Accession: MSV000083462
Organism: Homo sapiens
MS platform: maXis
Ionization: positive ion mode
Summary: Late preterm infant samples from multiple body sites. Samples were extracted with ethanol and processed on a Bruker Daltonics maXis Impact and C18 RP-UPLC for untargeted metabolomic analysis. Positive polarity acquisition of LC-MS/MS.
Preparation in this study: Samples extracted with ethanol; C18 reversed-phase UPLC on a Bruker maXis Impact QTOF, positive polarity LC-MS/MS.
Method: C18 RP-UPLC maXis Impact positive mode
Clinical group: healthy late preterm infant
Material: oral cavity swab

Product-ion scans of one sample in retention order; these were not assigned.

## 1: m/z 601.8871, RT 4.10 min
No.	mass/charge	Int. (%)
1	73.032	12
2	87.049	18
3	89.064	66
4	102.072	21
5	115.082	5
6	124.086	15
7	131.076	4
8	133.092	100
9	134.094	8
10	144.083	7
11	146.101	14
12	149.066	7
13	151.044	4
14	155.109	16
15	159.110	7
16	167.074	4
17	175.103	5
18	177.121	41
19	181.057	7
20	183.073	5
21	207.108	4
22	215.031	5
23	221.147	4
24	267.065	4
25	285.075	5
26	285.119	5
27	289.152	6
28	291.169	7
29	323.196	9
30	337.120	5
31	365.150	5
32	389.062	6
33	391.193	6
34	391.230	5
35	407.075	29
36	409.077	9

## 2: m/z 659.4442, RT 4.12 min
No.	mass/charge	Int. (%)
1	86.101	7
2	120.087	7
3	133.091	6
4	141.109	14
5	169.106	80
6	170.108	8
7	181.057	14
8	183.158	25
9	211.154	47
10	212.157	9
11	219.160	13
12	240.182	16
13	247.156	14
14	268.178	100
15	269.180	17
16	279.181	21
17	280.188	7
18	282.194	76
19	283.197	17
20	337.122	6
21	349.176	13
22	349.215	15
23	353.271	40
24	354.266	6
25	378.254	6
26	381.266	51
27	382.266	9
28	387.258	12
29	415.252	27
30	416.256	12
31	500.345	14
32	528.343	16
33	529.348	7
34	546.355	30
35	547.355	9
36	659.445	77

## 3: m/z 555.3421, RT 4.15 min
No.	mass/charge	Int. (%)
1	86.101	25
2	87.104	2
3	91.058	2
4	120.086	3
5	136.081	100
6	137.085	8
7	149.068	2
8	166.093	11
9	167.098	1
10	199.189	11
11	200.191	1
12	227.137	1
13	227.185	6
14	233.174	1
15	249.170	91
16	250.173	15
17	251.175	1
18	277.167	54
19	278.170	10
20	279.182	32
21	280.186	5
22	390.256	4
23	391.260	1
24	392.272	1
25	553.358	1

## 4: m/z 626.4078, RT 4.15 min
No.	mass/charge	Int. (%)
1	73.034	2
2	89.064	7
3	124.087	3
4	133.091	14
5	151.047	2
6	166.093	2
7	167.074	3
8	177.119	3
9	249.170	2
10	273.076	2
11	301.122	2
12	309.182	3
13	309.221	3
14	337.117	5
15	365.155	2
16	383.195	2
17	393.984	2
18	394.987	2
19	399.159	3
20	399.215	3
21	401.175	2
22	414.999	2
23	415.184	4
24	435.104	2
25	456.007	2
26	478.008	2
27	479.016	4
28	540.023	3
29	541.035	10
30	542.039	2
31	559.041	4
32	622.064	4
33	622.959	2
34	623.060	100
35	623.865	2
36	624.061	27

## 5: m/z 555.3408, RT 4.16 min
No.	mass/charge	Int. (%)
1	86.101	30
2	87.103	2
3	91.058	1
4	119.054	2
5	120.086	3
6	136.081	100
7	137.084	10
8	149.066	2
9	166.093	11
10	167.095	1
11	199.189	10
12	200.190	1
13	227.135	1
14	227.183	5
15	228.190	1
16	233.174	1
17	249.169	79
18	250.173	13
19	251.176	1
20	277.165	41
21	278.169	8
22	279.181	25
23	280.185	4
24	390.253	4
25	553.358	3

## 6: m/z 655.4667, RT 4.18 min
No.	mass/charge	Int. (%)
1	70.069	10
2	86.099	12
3	89.064	10
4	133.092	30
5	166.131	18
6	173.137	9
7	177.120	8
8	181.057	32
9	183.156	51
10	194.125	28
11	201.132	17
12	211.152	79
13	245.195	9
14	265.163	14
15	280.177	22
16	296.208	8
17	298.188	39
18	299.192	10
19	324.241	27
20	337.118	60
21	338.122	61
22	339.124	7
23	339.193	9
24	383.283	16
25	393.265	53
26	394.268	14
27	411.278	63
28	412.281	10
29	478.361	9
30	496.372	12
31	506.354	22
32	507.301	8
33	524.370	13
34	542.377	31
35	543.379	9
36	655.468	100

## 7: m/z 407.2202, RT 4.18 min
No.	mass/charge	Int. (%)
1	105.073	3
2	109.069	4
3	111.047	4
4	119.089	4
5	121.070	4
6	123.085	5
7	125.100	4
8	131.090	3
9	147.087	4
10	149.066	8
11	149.102	5
12	150.104	3
13	151.114	3
14	167.075	4
15	173.144	3
16	175.123	5
17	179.011	3
18	179.112	3
19	183.113	3
20	215.024	4
21	217.116	3
22	225.105	3
23	227.139	9
24	233.127	12
25	245.077	3
26	245.145	6
27	251.135	100
28	252.138	13
29	257.053	8
30	265.152	10
31	293.148	30
32	309.184	6
33	349.223	4
34	389.213	6
35	405.204	23
36	407.222	78

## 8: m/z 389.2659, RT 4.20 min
No.	mass/charge	Int. (%)
1	97.105	1
2	101.063	1
3	105.076	1
4	107.090	1
5	111.082	1
6	125.101	2
7	127.083	1
8	133.108	1
9	149.065	1
10	149.103	1
11	151.117	1
12	155.077	1
13	167.077	2
14	177.060	1
15	178.130	2
16	181.055	1
17	185.088	2
18	189.121	2
19	192.082	1
20	195.108	1
21	197.021	1
22	203.095	1
23	217.093	1
24	227.135	5
25	235.104	2
26	245.077	1
27	245.149	4
28	248.091	1
29	277.102	1
30	279.114	1
31	282.093	2
32	305.094	2
33	309.089	1
34	373.210	2
35	387.253	1
36	389.266	100

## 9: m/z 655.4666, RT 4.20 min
No.	mass/charge	Int. (%)
1	86.100	6
2	133.089	6
3	166.098	6
4	166.130	7
5	173.133	6
6	181.057	22
7	183.156	16
8	194.128	4
9	201.134	7
10	211.154	16
11	229.109	4
12	247.095	6
13	265.166	7
14	295.145	4
15	298.187	18
16	309.172	4
17	324.242	8
18	325.096	5
19	337.119	100
20	338.123	98
21	338.208	4
22	339.127	26
23	339.190	5
24	343.176	4
25	383.282	4
26	407.219	5
27	411.275	15
28	481.270	4
29	483.284	3
30	485.190	4
31	506.348	3
32	524.367	6
33	542.375	4
34	557.236	5
35	653.364	5
36	655.465	20

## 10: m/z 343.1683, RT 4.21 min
No.	mass/charge	Int. (%)
1	81.073	3
2	93.074	6
3	95.053	4
4	97.070	5
5	99.050	3
6	105.038	100
7	105.075	4
8	106.041	6
9	107.090	4
10	109.069	4
11	109.104	4
12	111.086	5
13	119.089	6
14	121.106	4
15	123.085	7
16	125.104	5
17	131.090	5
18	135.085	6
19	137.102	3
20	145.070	6
21	149.066	3
22	149.101	4
23	153.096	5
24	155.114	13
25	161.106	4
26	163.082	95
27	163.115	3
28	164.085	10
29	167.114	3
30	179.094	3
31	181.055	4
32	193.128	4
33	215.033	4
34	229.084	4
35	247.093	7
36	265.106	4

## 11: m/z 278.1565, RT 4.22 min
No.	mass/charge	Int. (%)
1	79.057	9
2	93.074	9
3	95.088	19
4	109.070	6
5	109.105	14
6	115.011	11
7	119.092	5
8	133.020	6
9	137.101	12
10	144.064	5
11	151.033	6
12	155.112	36
13	157.059	6
14	159.087	5
15	167.080	5
16	173.057	5
17	175.070	9
18	183.072	6
19	185.059	6
20	185.093	23
21	192.097	5
22	193.080	8
23	197.024	6
24	201.051	5
25	201.089	13
26	203.103	34
27	204.105	6
28	210.111	5
29	211.073	7
30	219.100	18
31	221.113	42
32	222.114	6
33	229.082	34
34	247.094	100
35	248.099	18
36	265.107	34

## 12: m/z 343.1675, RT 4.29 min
No.	mass/charge	Int. (%)
1	95.052	6
2	95.088	5
3	97.070	8
4	105.037	90
5	106.040	6
6	107.091	8
7	111.085	5
8	119.089	6
9	121.106	6
10	123.083	13
11	125.064	4
12	125.101	9
13	127.116	6
14	133.106	5
15	135.085	8
16	135.122	6
17	137.099	4
18	139.080	5
19	141.097	7
20	147.085	4
21	147.124	4
22	149.065	4
23	149.102	5
24	151.117	6
25	155.111	6
26	163.082	100
27	164.085	5
28	165.097	4
29	165.135	4
30	183.104	4
31	184.176	13
32	193.166	4
33	211.175	6
34	215.029	4
35	275.209	5
36	293.220	6

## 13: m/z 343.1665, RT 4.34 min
No.	mass/charge	Int. (%)
1	81.074	5
2	91.056	5
3	95.049	4
4	105.037	100
5	105.076	4
6	107.090	11
7	109.070	6
8	109.105	5
9	111.084	7
10	123.085	13
11	125.101	7
12	127.080	4
13	127.116	11
14	131.089	11
15	135.085	6
16	135.122	5
17	137.100	6
18	139.081	5
19	141.095	4
20	145.106	5
21	147.120	5
22	149.102	9
23	151.119	7
24	153.097	4
25	155.111	11
26	159.120	4
27	163.081	93
28	163.119	5
29	164.086	11
30	165.098	4
31	165.133	5
32	189.133	6
33	193.166	8
34	211.175	11
35	275.212	5
36	293.215	5

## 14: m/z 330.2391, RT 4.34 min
No.	mass/charge	Int. (%)
1	95.054	1
2	95.089	3
3	97.069	2
4	99.084	2
5	105.037	25
6	106.041	1
7	107.089	2
8	109.105	2
9	119.092	1
10	121.070	2
11	121.105	3
12	123.085	1
13	125.064	12
14	127.115	7
15	131.090	2
16	135.088	1
17	135.121	2
18	145.104	2
19	147.123	2
20	149.065	100
21	149.101	3
22	150.068	8
23	151.119	1
24	153.096	1
25	155.114	3
26	163.116	4
27	173.100	1
28	179.113	1
29	181.127	5
30	183.146	2
31	191.112	7
32	209.125	28
33	210.127	3
34	249.194	1
35	277.188	2
36	295.202	4

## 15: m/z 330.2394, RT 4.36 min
No.	mass/charge	Int. (%)
1	71.053	1
2	91.059	1
3	93.075	2
4	95.053	2
5	95.089	2
6	97.070	2
7	105.037	25
8	105.074	1
9	106.042	1
10	107.090	1
11	109.068	1
12	109.106	1
13	121.102	2
14	123.085	2
15	125.065	12
16	127.115	3
17	131.090	3
18	135.084	1
19	135.120	2
20	145.105	2
21	147.086	1
22	147.122	1
23	149.065	100
24	149.102	2
25	150.068	5
26	153.097	1
27	155.112	2
28	163.117	3
29	179.115	1
30	181.129	3
31	183.140	1
32	191.113	3
33	209.125	22
34	210.128	3
35	277.186	1
36	295.202	2

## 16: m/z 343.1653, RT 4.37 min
No.	mass/charge	Int. (%)
1	93.074	4
2	95.090	4
3	97.070	4
4	105.038	94
5	106.041	9
6	107.086	6
7	109.071	4
8	109.105	4
9	111.082	3
10	121.103	3
11	123.085	10
12	125.064	6
13	125.100	10
14	127.115	9
15	131.091	8
16	135.083	6
17	137.102	6
18	147.084	5
19	147.122	5
20	149.066	3
21	149.102	17
22	151.119	4
23	153.094	4
24	155.113	8
25	163.081	100
26	164.084	9
27	165.097	6
28	165.132	7
29	183.112	4
30	184.101	4
31	189.135	6
32	193.167	6
33	215.029	5
34	275.208	6
35	291.124	4
36	293.223	4

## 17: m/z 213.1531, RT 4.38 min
No.	mass/charge	Int. (%)
1	71.051	1
2	77.043	7
3	79.057	1
4	91.057	2
5	93.073	2
6	95.053	13
7	95.088	2
8	96.056	2
9	99.048	2
10	105.038	100
11	105.075	1
12	106.043	8
13	107.090	2
14	119.087	2
15	135.122	3
16	137.104	2
17	149.064	38
18	150.067	8
19	197.018	2

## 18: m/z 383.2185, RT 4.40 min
No.	mass/charge	Int. (%)
1	95.089	8
2	97.105	10
3	99.047	10
4	101.064	6
5	105.038	8
6	117.074	9
7	123.085	9
8	125.101	5
9	131.089	7
10	133.108	7
11	135.050	14
12	135.086	6
13	145.070	5
14	147.083	6
15	149.063	9
16	149.103	8
17	161.067	7
18	161.102	12
19	181.095	6
20	183.109	9
21	191.110	7
22	209.125	9
23	241.128	15
24	242.135	6
25	245.080	8
26	259.142	100
27	260.144	21
28	277.154	16
29	291.125	6
30	303.169	6
31	321.181	10
32	331.209	6
33	365.203	7
34	381.200	15
35	381.238	26
36	383.216	15

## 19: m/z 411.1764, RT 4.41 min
No.	mass/charge	Int. (%)
1	91.057	8
2	93.074	9
3	95.052	8
4	99.047	7
5	105.037	10
6	107.089	14
7	109.066	11
8	121.068	10
9	121.106	8
10	125.100	11
11	129.098	8
12	131.090	30
13	141.095	10
14	143.108	7
15	149.064	9
16	149.101	64
17	157.092	8
18	163.118	8
19	165.094	10
20	167.111	11
21	203.133	10
22	207.114	9
23	209.125	16
24	213.124	10
25	231.105	21
26	245.149	10
27	257.052	7
28	291.130	36
29	292.131	8
30	351.153	100
31	352.156	18
32	373.237	9
33	408.251	9
34	409.230	27
35	409.266	26
36	411.176	80

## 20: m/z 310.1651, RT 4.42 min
No.	mass/charge	Int. (%)
1	88.080	7
2	91.059	5
3	92.052	4
4	93.073	5
5	95.053	4
6	95.090	3
7	105.038	5
8	107.090	5
9	109.072	4
10	109.104	5
11	111.083	4
12	121.106	5
13	123.084	11
14	124.089	3
15	125.101	8
16	127.120	3
17	133.105	2
18	145.107	7
19	147.123	5
20	149.101	7
21	159.121	3
22	160.995	3
23	161.101	4
24	163.035	2
25	163.117	5
26	164.114	2
27	179.009	3
28	193.126	3
29	195.098	100
30	196.101	12
31	197.018	2
32	215.028	4
33	215.067	3
34	264.120	30
35	308.231	4
36	310.166	6

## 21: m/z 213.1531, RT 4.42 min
No.	mass/charge	Int. (%)
1	77.043	11
2	79.057	2
3	81.072	2
4	91.059	4
5	95.052	13
6	105.037	100
7	105.074	4
8	106.042	8
9	107.088	3
10	109.067	2
11	131.005	1
12	131.089	1
13	133.104	3
14	135.122	3
15	149.065	46
16	150.068	6
17	167.044	1

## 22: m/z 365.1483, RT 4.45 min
No.	mass/charge	Int. (%)
1	93.075	17
2	99.047	12
3	105.036	51
4	105.072	12
5	121.105	12
6	123.046	8
7	123.086	10
8	135.090	8
9	137.102	13
10	145.104	11
11	149.101	10
12	160.997	27
13	163.116	13
14	167.076	13
15	173.106	9
16	177.098	11
17	179.007	39
18	183.108	16
19	197.017	57
20	209.074	9
21	215.030	100
22	216.034	9
23	244.094	27
24	251.132	33
25	255.060	12
26	258.114	31
27	285.071	9
28	295.092	9
29	313.106	18
30	314.108	11
31	341.103	10
32	349.215	16
33	363.189	33
34	363.227	29
35	365.150	72

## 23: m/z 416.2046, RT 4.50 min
No.	mass/charge	Int. (%)
1	81.075	2
2	89.064	4
3	95.051	2
4	97.105	2
5	99.047	11
6	105.038	16
7	107.087	4
8	109.068	3
9	121.107	2
10	125.064	3
11	125.101	4
12	136.081	2
13	145.056	4
14	149.064	100
15	149.099	3
16	149.136	2
17	150.068	10
18	151.080	2
19	153.096	3
20	155.112	3
21	163.081	5
22	163.115	2
23	167.074	2
24	167.115	3
25	175.117	2
26	193.096	3
27	209.119	2
28	215.030	5
29	215.138	2
30	225.112	2
31	233.110	6
32	258.106	2
33	296.106	7
34	335.160	3
35	335.194	4
36	414.341	11

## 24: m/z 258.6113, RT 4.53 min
No.	mass/charge	Int. (%)
1	77.043	3
2	95.053	6
3	105.037	100
4	106.041	10
5	112.994	2
6	115.011	2
7	131.006	2
8	133.021	3
9	149.016	2
10	151.032	2
11	160.996	11
12	163.081	35
13	164.084	5
14	175.013	1
15	179.007	23
16	180.011	2
17	181.022	1
18	183.038	1
19	189.049	1
20	191.065	3
21	193.024	2
22	197.018	48
23	198.022	4
24	209.075	2
25	211.033	4
26	215.029	68
27	216.034	6
28	219.025	1
29	229.044	3
30	233.040	3
31	238.048	1
32	255.063	1

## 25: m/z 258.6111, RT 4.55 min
No.	mass/charge	Int. (%)
1	56.970	1
2	77.042	4
3	95.052	5
4	105.037	100
5	106.041	8
6	112.995	2
7	115.010	2
8	117.004	1
9	131.005	2
10	133.022	4
11	149.017	2
12	151.032	2
13	160.996	11
14	161.999	1
15	163.080	33
16	164.084	6
17	165.026	1
18	175.011	1
19	179.007	28
20	180.011	2
21	183.039	1
22	191.065	2
23	193.023	2
24	197.018	45
25	198.021	3
26	201.012	2
27	209.075	2
28	211.035	5
29	215.029	66
30	216.033	6
31	219.021	2
32	229.044	3
33	233.038	3
34	238.045	1

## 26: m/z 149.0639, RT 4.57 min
No.	mass/charge	Int. (%)
1	77.042	27
2	95.053	26
3	105.038	100
4	106.040	7
5	149.064	14

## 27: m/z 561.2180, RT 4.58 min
No.	mass/charge	Int. (%)
1	160.995	6
2	163.079	3
3	179.005	13
4	197.017	20
5	198.019	3
6	215.029	36
7	216.028	3
8	233.041	3
9	237.050	3
10	255.062	7
11	261.116	11
12	277.083	3
13	291.204	2
14	295.094	32
15	296.098	5
16	313.105	40
17	314.108	8
18	315.105	2
19	321.138	2
20	321.176	8
21	322.183	2
22	323.090	100
23	323.151	4
24	323.190	9
25	324.093	20
26	324.163	2
27	324.186	2
28	325.097	4
29	325.174	2
30	325.204	2
31	337.117	3
32	341.101	77
33	342.104	12
34	343.107	3
35	457.184	2
36	515.214	4

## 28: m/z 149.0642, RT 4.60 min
No.	mass/charge	Int. (%)
1	77.042	27
2	95.052	34
3	96.056	3
4	105.039	100
5	106.038	7
6	149.064	21

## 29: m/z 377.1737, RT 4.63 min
No.	mass/charge	Int. (%)
1	105.037	24
2	106.039	2
3	133.056	2
4	136.069	2
5	145.074	9
6	154.079	4
7	157.057	4
8	160.996	9
9	163.081	3
10	166.062	2
11	173.054	4
12	179.007	23
13	189.048	3
14	191.064	11
15	197.018	47
16	197.089	23
17	198.022	3
18	206.094	13
19	207.061	3
20	209.074	12
21	215.029	67
22	216.033	5
23	233.040	5
24	237.051	3
25	249.108	2
26	255.061	5
27	258.109	100
28	259.113	5
29	277.082	10
30	278.086	2
31	289.142	3
32	295.095	55
33	296.097	7
34	313.105	31
35	314.108	5
36	319.059	3

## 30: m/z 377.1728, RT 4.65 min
No.	mass/charge	Int. (%)
1	105.037	30
2	112.995	2
3	133.022	2
4	145.075	10
5	149.063	4
6	154.079	4
7	157.058	3
8	160.996	11
9	163.080	4
10	166.059	3
11	173.054	5
12	179.006	29
13	189.048	3
14	191.064	16
15	197.018	52
16	197.088	24
17	198.021	4
18	206.094	10
19	207.058	3
20	209.074	14
21	215.029	89
22	216.032	7
23	217.032	2
24	233.040	6
25	237.049	2
26	249.110	2
27	255.060	6
28	258.109	100
29	259.112	6
30	277.083	10
31	289.138	3
32	295.093	63
33	296.097	9
34	313.104	33
35	314.110	5
36	319.060	4

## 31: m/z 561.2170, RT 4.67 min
No.	mass/charge	Int. (%)
1	125.099	5
2	160.997	5
3	163.078	8
4	179.007	8
5	197.017	19
6	203.113	6
7	215.029	30
8	216.028	5
9	233.084	11
10	245.145	7
11	255.060	6
12	261.116	28
13	267.162	6
14	277.082	6
15	295.091	39
16	313.105	51
17	314.108	8
18	321.179	14
19	322.175	6
20	323.035	5
21	323.089	100
22	323.146	5
23	323.194	16
24	324.093	16
25	324.155	5
26	325.176	8
27	325.208	8
28	327.143	7
29	341.101	67
30	342.103	11
31	343.153	6
32	353.236	22
33	387.214	16
34	388.213	7
35	457.187	5
36	559.338	8

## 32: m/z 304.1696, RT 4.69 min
No.	mass/charge	Int. (%)
1	93.073	6
2	105.036	34
3	105.074	6
4	112.994	8
5	133.018	6
6	133.103	5
7	160.996	13
8	165.133	6
9	173.056	8
10	179.006	28
11	185.053	5
12	189.047	7
13	191.065	17
14	197.017	59
15	203.065	5
16	207.058	12
17	209.073	10
18	213.085	9
19	215.029	100
20	216.032	8
21	217.080	7
22	229.080	7
23	231.097	22
24	233.038	7
25	243.090	5
26	247.092	19
27	251.101	14
28	253.116	6
29	257.109	7
30	261.108	7
31	269.113	50
32	270.114	6
33	271.127	16
34	287.124	74
35	288.127	10
36	295.097	11

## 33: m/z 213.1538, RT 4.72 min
No.	mass/charge	Int. (%)
1	77.042	10
2	79.058	4
3	81.073	3
4	91.057	6
5	93.073	7
6	95.051	9
7	95.089	5
8	105.037	100
9	105.077	2
10	106.040	11
11	107.088	3
12	117.072	2
13	129.073	2
14	131.087	3
15	135.120	2
16	149.064	43
17	150.067	5

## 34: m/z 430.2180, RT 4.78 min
No.	mass/charge	Int. (%)
1	89.062	4
2	97.067	2
3	105.037	13
4	107.087	2
5	113.062	6
6	115.041	4
7	117.073	2
8	121.069	1
9	123.084	2
10	125.098	3
11	129.073	2
12	131.087	4
13	133.104	8
14	142.081	2
15	147.083	1
16	147.121	2
17	149.063	100
18	150.065	11
19	151.069	2
20	157.105	4
21	159.069	4
22	171.107	2
23	175.115	25
24	176.121	2
25	193.089	3
26	193.128	2
27	209.122	1
28	215.027	2
29	225.116	2
30	227.130	2
31	235.138	41
32	236.142	3
33	247.123	3
34	295.159	2
35	395.210	1
36	427.278	3

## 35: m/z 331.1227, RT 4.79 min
No.	mass/charge	Int. (%)
1	81.071	2
2	91.056	1
3	95.052	2
4	95.088	3
5	97.066	3
6	105.036	28
7	105.072	1
8	106.040	2
9	107.085	1
10	109.102	1
11	121.104	2
12	123.083	2
13	131.087	1
14	133.105	2
15	137.061	1
16	139.114	1
17	141.096	2
18	147.119	1
19	149.063	100
20	150.067	11
21	151.116	2
22	157.091	1
23	159.121	1
24	179.005	1
25	197.017	2
26	215.028	2
27	331.123	26

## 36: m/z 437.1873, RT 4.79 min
No.	mass/charge	Int. (%)
1	97.105	1
2	105.073	1
3	125.099	2
4	129.070	1
5	131.089	2
6	133.104	3
7	142.081	2
8	147.084	1
9	149.063	1
10	149.099	1
11	157.104	2
12	175.116	13
13	176.119	3
14	189.115	1
15	193.126	2
16	227.134	2
17	228.137	2
18	235.088	1
19	235.138	23
20	236.141	3
21	245.142	1
22	246.148	2
23	317.142	6
24	318.148	1
25	347.116	1
26	377.166	20
27	378.168	4
28	416.247	1
29	434.274	1
30	435.173	100
31	435.244	8
32	435.280	7
33	437.185	9

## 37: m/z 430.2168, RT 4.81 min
No.	mass/charge	Int. (%)
1	79.057	3
2	81.074	2
3	83.088	9
4	93.072	2
5	95.088	3
6	97.104	23
7	98.108	2
8	105.036	4
9	107.088	12
10	109.105	3
11	123.085	2
12	125.063	2
13	125.099	72
14	126.102	4
15	133.102	2
16	135.084	8
17	143.111	7
18	149.063	23
19	149.101	2
20	150.065	2
21	153.095	9
22	157.104	2
23	171.106	37
24	175.116	10
25	176.118	2
26	189.117	61
27	190.119	3
28	197.016	2
29	227.133	88
30	228.136	3
31	235.138	22
32	236.144	2
33	245.144	100
34	246.147	5
35	397.232	13
36	415.244	15

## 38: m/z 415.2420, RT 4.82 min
No.	mass/charge	Int. (%)
1	79.055	4
2	81.072	6
3	83.052	4
4	83.088	21
5	93.071	4
6	97.104	65
7	98.107	6
8	101.099	4
9	105.034	4
10	105.070	3
11	107.088	20
12	108.091	4
13	117.072	3
14	119.088	5
15	125.099	100
16	126.102	7
17	129.072	4
18	131.088	4
19	135.083	10
20	141.095	3
21	143.110	8
22	149.063	16
23	153.095	10
24	167.106	5
25	171.106	27
26	175.119	5
27	189.116	41
28	215.027	4
29	227.132	28
30	228.134	4
31	245.079	3
32	245.142	5
33	261.117	11
34	263.082	3
35	397.232	4
36	415.242	34

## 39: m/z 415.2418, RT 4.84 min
No.	mass/charge	Int. (%)
1	79.057	7
2	83.088	17
3	91.057	6
4	93.073	7
5	97.103	50
6	98.108	6
7	105.037	16
8	107.089	22
9	117.072	7
10	121.105	8
11	125.099	100
12	127.117	7
13	131.087	7
14	133.103	14
15	137.099	9
16	147.119	8
17	149.065	7
18	149.100	7
19	153.093	10
20	157.103	6
21	165.095	11
22	167.112	6
23	171.105	25
24	175.115	11
25	189.115	27
26	209.121	9
27	223.136	6
28	227.131	21
29	235.137	6
30	245.074	9
31	245.147	6
32	247.092	7
33	261.111	16
34	371.244	8
35	413.254	6
36	415.240	29

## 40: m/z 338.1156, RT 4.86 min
No.	mass/charge	Int. (%)
1	105.039	40
2	107.087	43
3	119.089	32
4	131.087	27
5	135.086	24
6	145.104	28
7	149.062	26
8	149.100	26
9	153.095	28
10	161.099	39
11	163.077	27
12	175.116	23
13	197.017	44
14	209.119	23
15	215.027	85
16	227.061	25
17	245.076	38
18	263.087	56
19	301.092	23
20	318.251	54
21	335.191	54
22	336.231	41
23	336.263	61
24	338.114	100
